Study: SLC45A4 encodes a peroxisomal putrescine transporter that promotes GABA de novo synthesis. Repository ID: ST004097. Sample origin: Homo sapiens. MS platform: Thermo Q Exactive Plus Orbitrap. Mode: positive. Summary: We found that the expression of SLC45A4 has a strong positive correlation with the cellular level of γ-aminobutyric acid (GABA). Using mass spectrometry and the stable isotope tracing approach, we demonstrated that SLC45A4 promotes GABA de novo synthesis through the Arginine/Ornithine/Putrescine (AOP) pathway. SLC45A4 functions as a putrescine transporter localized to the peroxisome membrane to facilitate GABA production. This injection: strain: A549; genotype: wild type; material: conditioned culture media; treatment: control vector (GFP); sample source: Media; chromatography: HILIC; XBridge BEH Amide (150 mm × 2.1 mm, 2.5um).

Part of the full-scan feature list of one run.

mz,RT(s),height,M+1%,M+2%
203.223,268,9.8e4,-,-
151.197,268,7.0e4,-,-
126.066,268,4.7e4,-,-
416.249,268,6.2e4,-,-
267.195,268,6.1e4,-,-
93.022,268,4.5e4,-,-
204.102,268,4.2e4,-,-
345.231,268,4.1e4,-,-
207.159,268,8.3e4,-,-
226.144,268,6.6e4,-,-
224.186,268,6.0e4,-,-
264.144,268,4.5e4,-,-
222.149,268,4.3e4,-,-
175.108,268,4.1e4,-,-
134.106,269,1.1e5,-,-
133.099,269,7.8e4,-,-
238.165,269,5.5e4,-,-
206.129,269,4.9e4,-,-
306.264,269,4.6e4,-,-
289.293,269,4.2e4,-,-
153.206,269,4.0e4,-,-
219.110,269,1.0e5,-,-
188.128,269,5.9e4,-,-
100.087,269,5.7e4,-,-
130.061,269,5.1e4,-,-
174.113,269,4.9e4,-,-
96.056,269,4.1e4,-,-
247.154,269,4.0e4,-,-
167.013,269,9.6e4,-,-
235.154,269,7.4e4,-,-
586.907,269,5.3e4,-,-
680.480,269,5.1e4,-,-
84.056,269,4.5e4,-,-
278.211,269,4.5e4,-,-
526.874,270,1.1e5,-,-
372.223,270,9.0e4,-,-
245.095,270,8.6e4,-,-
332.183,270,5.3e4,-,-
378.129,270,5.2e4,-,-
191.091,270,5.1e4,-,-
569.880,270,4.9e4,-,-
243.064,270,4.5e4,-,-
179.128,270,4.5e4,-,-
297.217,270,1.1e5,-,-
380.254,270,6.7e4,-,-
88.040,270,5.3e4,-,-
202.144,270,5.3e4,-,-
184.133,270,4.4e4,-,-
437.291,270,4.3e4,-,-
245.063,270,4.1e4,-,-
219.174,270,3.9e4,-,-
392.288,270,3.9e4,-,-
197.128,270,3.9e4,-,-
203.934,270,4.4e4,-,-
172.133,270,4.0e4,-,-
156.138,271,1.3e5,-,-
198.185,271,5.3e4,-,-
181.134,271,5.1e4,-,-
220.044,271,5.0e4,-,-
200.237,271,4.8e4,-,-
131.057,271,4.7e4,-,-
256.154,271,4.2e4,-,-
388.342,271,1.0e5,-,-
158.118,271,9.0e4,-,-
173.129,271,8.5e4,-,-
182.102,271,3.9e4,-,-
135.003,271,9.0e4,-,-
185.081,271,5.3e4,-,-
123.081,271,4.5e4,-,-
126.091,271,3.8e4,-,-
264.253,272,5.4e4,-,-
123.117,272,5.0e4,-,-
226.180,272,1.6e5,-,-
132.150,272,7.0e4,-,-
186.113,272,4.4e4,-,-
172.097,272,5.3e4,-,-
358.162,272,4.4e4,-,-
129.019,272,4.4e4,-,-
191.128,272,4.3e4,-,-
227.128,272,4.2e4,-,-
97.065,272,4.1e4,-,-
159.113,272,4.0e4,-,-
430.266,272,3.9e4,-,-
210.185,272,3.9e4,-,-
253.128,273,2.0e5,-,-
235.118,273,7.9e4,-,-
213.160,273,5.0e4,-,-
325.212,273,4.3e4,-,-
244.998,273,3.8e4,-,-
564.890,273,1.7e5,-,-
523.863,273,1.5e5,-,-
541.892,273,1.2e5,-,-
167.118,273,5.3e4,-,-
253.191,273,4.0e4,-,-
419.315,273,7.0e4,-,-
183.077,273,4.8e4,-,-
209.129,273,4.3e4,-,-
113.035,273,3.8e4,-,-
148.097,274,1.2e5,-,-
185.129,274,6.1e4,-,-
179.118,274,4.6e4,-,-
168.077,274,4.3e4,-,-
206.139,274,9.8e4,-,-
363.228,274,4.5e4,-,-
128.071,274,4.3e4,-,-
218.139,274,4.2e4,-,-
379.070,275,1.1e5,-,-
437.291,275,3.9e4,-,-
597.912,275,1.9e5,-,-
614.939,275,1.7e5,-,-
535.883,275,1.6e5,-,-
600.923,275,1.4e5,-,-
583.896,275,1.3e5,-,-
538.896,275,9.9e4,-,-
558.919,275,9.0e4,-,-
595.935,275,8.7e4,-,-
289.100,275,8.2e4,-,-
588.959,275,7.8e4,-,-
581.919,275,5.1e4,-,-
606.871,275,4.2e4,-,-
252.181,275,4.1e4,-,-
284.185,275,3.8e4,-,-
141.066,276,5.6e4,-,-
496.304,276,4.3e4,-,-
267.144,276,4.0e4,-,-
474.249,276,3.8e4,-,-
291.253,276,4.0e4,-,-
160.097,277,5.0e4,-,-
317.209,280,4.2e4,-,-
262.113,280,4.0e4,-,-
597.912,281,2.1e5,-,-
614.938,281,1.9e5,-,-
535.883,281,1.5e5,-,-
576.910,281,1.1e5,-,-
214.988,281,8.4e4,-,-
595.935,281,7.2e4,-,-
151.062,282,2.1e5,-,-
152.054,282,1.7e5,-,-
242.100,283,1.4e5,-,-
220.118,283,1.7e5,-,-
148.043,284,8.3e4,-,-
104.053,285,1.6e5,-,-
226.129,285,1.4e5,-,-
102.038,285,1.1e5,-,-
307.111,286,7.4e4,-,-
579.908,286,4.1e4,-,-
397.080,286,8.0e4,-,-
309.127,286,6.3e4,-,-
160.043,286,4.6e4,-,-
187.058,287,1.1e5,-,-
227.991,288,4.8e4,-,-
144.102,289,1.8e5,-,-
401.207,292,1.1e5,-,-
552.911,294,2.1e5,-,-
569.937,294,1.5e5,-,-
597.912,294,1.0e5,-,-
614.939,294,7.2e4,-,-
535.883,294,6.6e4,-,-
576.910,294,6.4e4,-,-
119.086,295,4.5e4,-,-
140.068,296,4.9e4,-,-
269.016,298,1.4e5,-,-
230.989,299,1.2e5,-,-
335.181,299,5.4e4,-,-
250.058,299,4.3e4,-,-
259.105,301,5.1e4,-,-
199.073,301,4.0e4,-,-
247.034,301,1.1e5,-,-
232.023,301,7.3e4,-,-
556.909,302,5.2e4,-,-
553.913,302,4.2e4,-,-
254.005,303,1.7e5,-,-
249.050,303,1.6e5,-,-
243.083,303,4.7e4,-,-
225.196,303,3.9e4,-,-
301.056,303,6.4e4,-,-
138.068,303,4.0e4,-,-
488.395,303,3.9e4,-,-
394.353,303,4.4e4,-,-
576.910,304,4.7e4,-,-
94.066,304,4.6e4,-,-
167.049,304,3.8e4,-,-
138.067,305,4.2e4,-,-
265.177,306,7.8e4,-,-
182.978,307,1.9e5,-,-
402.117,307,6.5e4,-,-
287.100,309,4.7e4,-,-
129.018,310,4.2e4,-,-
182.102,310,6.2e4,-,-
227.991,310,4.4e4,-,-
363.228,310,4.4e4,-,-
209.129,310,4.1e4,-,-
191.128,310,3.9e4,-,-
327.141,311,6.0e4,-,-
304.285,311,5.8e4,-,-
91.055,311,5.7e4,-,-
322.186,311,4.4e4,-,-
256.263,311,4.0e4,-,-
166.098,312,5.4e4,-,-
158.190,312,4.5e4,-,-
233.005,312,4.0e4,-,-
230.248,312,5.6e4,-,-
369.223,312,4.9e4,-,-
403.101,312,3.8e4,-,-
592.390,313,8.4e4,-,-
548.364,313,7.9e4,-,-
504.338,313,7.6e4,-,-
160.062,313,6.0e4,-,-
481.317,313,5.7e4,-,-
416.286,313,5.4e4,-,-
179.128,313,4.3e4,-,-
326.217,313,4.2e4,-,-
415.278,313,8.6e4,38,-
101.071,313,1.6e5,-,-
332.183,313,4.3e4,-,-
393.265,314,7.4e4,-,-
680.442,314,6.5e4,-,-
268.175,314,4.8e4,-,-
368.254,314,4.2e4,-,-
174.149,314,3.9e4,-,-
263.160,314,1.4e5,-,-
219.134,314,1.3e5,-,-
307.186,314,1.2e5,-,-
297.217,314,1.2e5,-,-
328.212,314,9.5e4,-,-
226.034,314,8.9e4,-,-
636.417,314,7.8e4,-,-
437.291,314,7.3e4,48,-
351.213,314,7.2e4,-,-
459.304,314,7.1e4,-,-
460.312,314,7.0e4,-,-
395.239,314,4.8e4,-,-
241.116,314,4.8e4,-,-
503.330,314,4.7e4,-,-
214.984,314,4.3e4,-,-
227.187,314,4.1e4,-,-
289.162,314,3.9e4,-,-
355.233,314,3.8e4,-,-
172.097,314,3.8e4,-,-
194.997,315,5.3e4,-,-
193.002,315,1.2e5,-,-
198.149,315,3.9e4,-,-
138.055,315,1.2e5,-,-
169.170,315,5.1e4,-,-
209.138,316,4.4e4,-,-
123.044,316,9.4e4,-,-
207.018,316,6.0e4,-,-
205.033,317,4.8e4,-,-
119.049,317,4.8e4,-,-
163.100,317,7.5e4,-,-
608.386,317,5.5e4,-,-
147.044,317,3.9e4,-,-
432.281,317,1.9e5,-,-
476.307,317,1.3e5,-,-
520.333,317,9.0e4,-,-
282.119,317,6.5e4,-,-
564.360,317,6.4e4,-,-
178.986,317,5.3e4,-,-
694.924,318,5.7e4,-,-
584.858,318,9.2e4,36,-
344.207,318,5.1e4,-,-
267.180,318,4.4e4,-,-
226.045,318,4.0e4,-,-
628.383,318,1.5e5,29,-
90.092,318,9.2e4,-,-
540.832,318,6.9e4,-,-
208.935,318,5.6e4,-,-
651.399,318,4.0e4,-,-
673.412,318,3.9e4,-,-
474.291,319,9.1e4,-,-
694.422,319,8.7e4,-,-
562.845,319,7.7e4,57,-
185.165,319,7.3e4,-,-
716.435,319,6.5e4,64,-
234.170,319,5.3e4,-,-
738.448,319,4.6e4,-,-
606.370,319,1.6e5,59,-
518.819,319,6.1e4,-,-
433.284,319,4.3e4,-,-
560.328,319,3.9e4,-,-
672.409,320,1.0e5,-,-
628.884,320,1.0e5,43,-
345.231,320,7.3e4,-,-
584.357,320,1.6e5,-,-
540.330,320,1.2e5,-,-
323.197,320,5.3e4,-,-
232.047,320,5.2e4,-,-
149.084,320,4.5e4,-,-
301.205,321,8.2e4,-,-
672.911,321,7.1e4,-,-
562.343,321,1.5e5,-,-
650.396,321,1.3e5,61,-
518.317,321,1.2e5,-,-
496.304,321,1.0e5,45,-
607.373,321,5.0e4,-,-
305.158,321,4.6e4,-,-
107.967,322,1.5e5,-,-
174.113,322,9.8e4,-,-
204.226,322,4.4e4,-,-
317.209,322,3.9e4,-,-
80.948,323,4.6e4,-,-
322.213,324,7.5e4,-,-
430.265,324,5.4e4,-,-
197.128,324,3.9e4,-,-
261.131,324,9.9e4,-,-
245.099,324,9.6e4,-,-
253.044,324,9.3e4,-,-
452.278,324,6.7e4,-,-
309.217,324,6.4e4,-,-
226.165,324,5.0e4,-,-
262.982,324,8.2e4,-,-
200.237,324,4.4e4,-,-
192.123,324,4.3e4,-,-
208.118,324,3.8e4,-,-
183.161,325,5.2e4,-,-
184.057,325,5.1e4,-,-
128.954,326,1.4e5,-,-
174.082,326,4.4e4,-,-
166.052,326,9.9e4,-,-
253.128,326,5.4e4,-,-
206.027,326,5.2e4,-,-
275.110,327,8.4e4,-,-
124.024,327,6.2e4,-,-
119.086,327,4.7e4,-,-
200.034,327,1.2e5,-,-
239.978,327,5.2e4,-,-
247.004,327,3.8e4,-,-
178.123,327,1.7e5,-,-
199.039,327,9.8e4,-,-
206.078,327,8.3e4,-,-
183.061,327,5.7e4,-,-
186.995,327,4.5e4,-,-
225.072,328,1.0e5,-,-
158.012,328,6.8e4,-,-
280.954,328,5.8e4,-,-
597.912,328,5.6e4,-,-
318.264,328,4.9e4,-,-
588.959,328,4.5e4,-,-
256.024,328,5.0e4,-,-
256.014,328,4.6e4,-,-
160.097,329,5.4e4,-,-
93.022,329,3.9e4,-,-
250.995,331,4.6e4,-,-
220.044,331,4.8e4,-,-
227.991,331,4.7e4,-,-
120.091,331,4.6e4,-,-
250.057,331,4.1e4,-,-
210.019,332,4.5e4,-,-
111.017,332,4.5e4,-,-
194.041,332,3.8e4,-,-
117.066,332,3.8e4,-,-
146.019,332,3.9e4,-,-
204.123,333,1.5e5,-,-
148.004,333,4.9e4,-,-
402.233,334,5.6e4,-,-
169.986,335,6.7e4,-,-
415.278,335,4.3e4,-,-
162.907,335,2.0e5,-,-
139.018,335,3.9e4,-,-
240.180,336,5.1e4,-,-
186.062,336,1.5e5,-,-
437.291,336,4.2e4,-,-
104.071,337,1.6e5,-,-
203.995,337,4.3e4,-,-
144.040,337,1.1e5,-,-
203.934,337,6.9e4,-,-
185.021,337,6.9e4,-,-
204.994,337,5.8e4,-,-
181.015,337,4.6e4,-,-
143.118,337,6.1e4,-,-
139.988,338,1.6e5,-,-
141.983,338,5.9e4,-,-
233.099,338,4.3e4,-,-
183.113,338,3.8e4,-,-
202.994,338,1.6e5,-,-
157.974,338,1.2e5,-,-
127.123,338,8.5e4,-,-
174.014,338,1.1e5,-,-
163.109,338,8.9e4,-,-
202.001,338,6.8e4,-,-
96.056,338,5.2e4,-,-
267.144,338,4.2e4,-,-
222.113,338,3.8e4,-,-
269.045,339,6.6e4,-,-
214.988,339,1.5e5,-,-
184.046,339,1.1e5,-,-
420.279,339,8.6e4,-,-
269.979,339,4.8e4,-,-
76.076,339,4.2e4,-,-
230.140,339,4.0e4,-,-
182.032,340,2.0e5,-,-
197.968,340,1.5e5,-,-
149.956,340,9.5e4,-,-
198.952,340,6.3e4,-,-
123.941,340,5.1e4,-,-
178.881,340,1.3e5,-,-
117.068,340,5.0e4,-,-
130.050,340,4.1e4,-,-
201.997,340,3.8e4,-,-
174.128,341,4.5e4,-,-
